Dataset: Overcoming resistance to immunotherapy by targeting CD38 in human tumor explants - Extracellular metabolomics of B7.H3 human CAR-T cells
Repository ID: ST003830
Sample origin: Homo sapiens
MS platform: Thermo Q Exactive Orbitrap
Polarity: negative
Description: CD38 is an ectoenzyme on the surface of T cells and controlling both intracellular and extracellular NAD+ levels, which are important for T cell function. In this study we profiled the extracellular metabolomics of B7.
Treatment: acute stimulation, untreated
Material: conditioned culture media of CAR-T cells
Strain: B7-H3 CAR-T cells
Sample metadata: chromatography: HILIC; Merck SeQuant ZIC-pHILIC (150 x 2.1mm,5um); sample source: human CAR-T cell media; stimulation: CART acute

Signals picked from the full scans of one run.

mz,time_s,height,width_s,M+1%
323.061,583,2.6e6,25,-
209.030,583,2.6e6,16,-
365.053,583,1.7e6,15,-
171.029,583,1.2e6,13,-
201.040,583,1.2e6,21,-
231.059,583,1.0e6,7,-
257.033,583,8.3e5,8,-
343.030,583,8.1e5,16,-
166.054,583,7.8e5,92,-
127.999,583,6.6e5,18,-
175.061,583,6.6e5,8,-
333.026,583,6.5e5,16,-
284.098,583,4.7e5,9,-
204.051,583,4.5e5,12,-
364.056,583,4.5e5,15,-
236.987,583,4.4e5,14,-
159.041,583,4.4e5,22,-
220.028,583,4.2e5,10,-
275.088,583,3.9e5,20,-
229.035,583,3.3e5,21,-
288.052,583,3.1e5,7,-
369.045,583,2.7e5,24,-
279.035,583,2.7e5,18,-
401.056,583,2.7e5,14,-
183.029,583,2.5e5,22,-
247.045,584,2.8e6,22,11
219.050,584,2.2e6,10,11
305.051,584,1.4e6,27,-
203.019,584,1.3e6,14,-
382.100,584,7.8e5,9,-
153.019,584,7.1e5,14,-
77.028,584,5.9e5,13,-
285.985,584,5.5e5,9,-
351.104,584,5.3e5,16,-
208.009,584,4.1e5,9,-
248.041,584,4.1e5,8,-
349.077,584,3.9e5,20,-
533.134,584,2.9e5,18,-
191.010,584,2.8e5,10,-
266.998,584,2.8e5,20,-
303.997,584,2.6e5,7,-
102.056,585,2.2e6,3,-
246.042,585,1.7e6,9,-
108.042,585,1.4e6,10,-
105.038,585,1.3e6,12,-
304.047,585,1.2e6,9,-
165.019,585,8.5e5,64,-
217.063,585,6.8e5,8,-
234.061,585,4.5e5,9,-
213.016,585,3.8e5,10,-
303.051,585,3.5e5,9,-
144.027,585,3.3e5,10,-
104.031,585,3.3e5,6,-
174.012,585,3.3e5,14,-
72.009,585,3.0e5,12,-
295.052,585,2.9e5,5,-
106.039,585,2.8e5,12,-
214.048,587,2.0e6,12,-
379.068,587,1.2e6,16,-
276.052,587,7.8e5,9,-
273.070,587,6.6e5,7,-
427.035,587,4.3e5,18,-
245.046,587,3.7e5,12,-
389.984,587,3.1e5,24,-
104.039,587,3.1e5,8,-
139.003,587,2.6e5,23,-
292.083,587,2.5e5,8,-
391.032,588,2.0e6,13,16
363.037,588,1.2e6,14,-
141.019,588,7.1e5,20,-
390.036,588,4.4e5,14,-
344.975,588,4.0e5,17,-
450.947,588,3.8e5,24,-
372.970,589,2.0e6,25,14
390.981,589,1.3e6,25,16
409.098,589,1.3e6,20,-
321.046,589,8.5e5,20,-
215.019,589,6.6e5,20,-
333.045,589,5.3e5,18,-
314.965,589,4.5e5,17,-
240.062,589,4.4e5,8,-
205.035,589,4.4e5,15,-
405.067,589,3.2e5,20,-
362.041,589,2.8e5,15,-
198.040,589,2.8e5,20,-
229.082,589,2.6e5,15,-
154.051,589,2.6e5,22,-
319.078,590,1.6e6,14,-
391.088,590,7.9e5,21,19
410.092,590,6.3e5,12,-
371.974,590,4.9e5,28,-
152.002,590,4.8e5,9,-
320.061,590,4.8e5,20,-
360.055,590,4.5e5,14,-
315.068,590,4.3e5,9,-
117.036,590,3.7e5,16,-
377.053,590,3.4e5,35,-
249.061,590,3.3e5,17,-
172.061,590,2.8e5,14,-
233.030,590,2.8e5,40,-
298.054,590,2.6e5,9,-
337.050,590,2.6e5,7,-
144.006,591,6.0e5,37,-
276.072,591,5.5e5,10,-
292.067,591,5.1e5,15,-
353.036,591,4.6e5,12,-
167.046,591,3.2e5,18,-
147.043,592,1.0e6,9,-
134.049,592,8.1e5,10,-
232.924,592,5.6e5,54,-
107.066,592,5.5e5,9,-
232.082,592,4.9e5,9,-
228.051,592,4.7e5,14,-
321.094,592,4.2e5,10,-
377.072,592,4.2e5,22,-
397.079,592,4.0e5,15,-
351.073,592,3.9e5,16,-
151.056,592,3.7e5,9,-
232.046,592,3.5e5,33,-
337.062,594,1.9e6,10,11
246.061,594,7.2e5,13,-
359.044,594,6.2e5,12,-
184.001,594,5.7e5,12,-
343.123,594,5.2e5,8,-
331.055,594,5.0e5,8,-
488.161,594,4.3e5,10,-
231.014,594,3.4e5,15,-
186.025,594,3.3e5,9,-
321.141,594,3.1e5,8,-
320.010,594,3.0e5,10,-
297.021,595,2.2e6,10,9
275.040,595,1.5e6,30,14
146.050,595,1.5e6,12,-
407.178,595,1.5e6,12,16
290.051,595,1.2e6,12,16
216.051,595,9.3e5,13,-
250.019,595,5.2e5,13,-
187.024,595,4.8e5,23,-
218.066,595,4.5e5,16,-
146.055,595,3.7e5,10,-
262.056,595,2.8e5,25,-
230.078,595,2.7e5,12,-
186.040,596,1.8e6,10,-
189.040,596,6.7e5,12,-
274.056,596,5.9e5,18,-
162.040,596,5.9e5,37,-
271.056,596,3.0e5,13,-
182.058,596,2.9e5,13,-
247.093,596,2.9e5,12,-
265.056,597,5.1e5,29,-
293.051,597,4.1e5,37,-
239.114,597,2.6e5,9,-
301.065,598,2.1e6,7,9
327.046,598,5.1e5,14,-
323.047,598,4.3e5,6,-
132.024,598,3.7e5,5,-
182.009,598,2.5e5,9,-
198.954,599,7.0e5,69,-
160.061,600,1.3e6,13,-
267.071,600,4.3e5,14,-
257.125,600,3.6e5,12,-
254.030,600,3.3e5,18,-
220.082,600,2.9e5,9,-
300.048,600,2.7e5,9,-
270.988,602,8.2e5,14,-
302.051,602,4.3e5,38,-
303.023,602,3.7e5,9,-
169.986,602,3.7e5,10,-
236.003,602,3.6e5,8,-
278.051,602,2.9e5,14,-
114.019,603,1.9e6,12,-
175.047,603,1.5e6,9,-
202.035,603,1.2e6,12,-
346.039,603,5.3e5,12,-
330.066,603,4.7e5,7,-
309.031,603,4.4e5,9,-
292.059,603,4.0e5,9,-
433.079,603,3.8e5,24,-
442.069,603,3.7e5,7,-
117.036,603,3.5e5,15,-
193.061,603,3.0e5,9,-
474.146,603,2.9e5,13,-
89.035,603,2.8e5,9,-
308.085,603,2.5e5,5,-
411.058,604,6.5e5,13,-
212.020,604,4.8e5,12,-
188.056,604,4.7e5,12,-
276.035,604,4.4e5,9,-
477.068,604,3.6e5,15,-
213.001,604,3.1e5,9,-
201.051,604,3.0e5,9,-
214.035,604,2.9e5,12,-
132.024,605,9.1e5,10,-
224.023,605,5.8e5,10,-
132.037,605,4.5e5,10,-
335.061,605,3.6e5,16,-
474.095,605,3.0e5,7,-
181.014,605,2.7e5,16,-
171.006,606,2.7e6,10,12
306.063,606,4.3e5,9,32
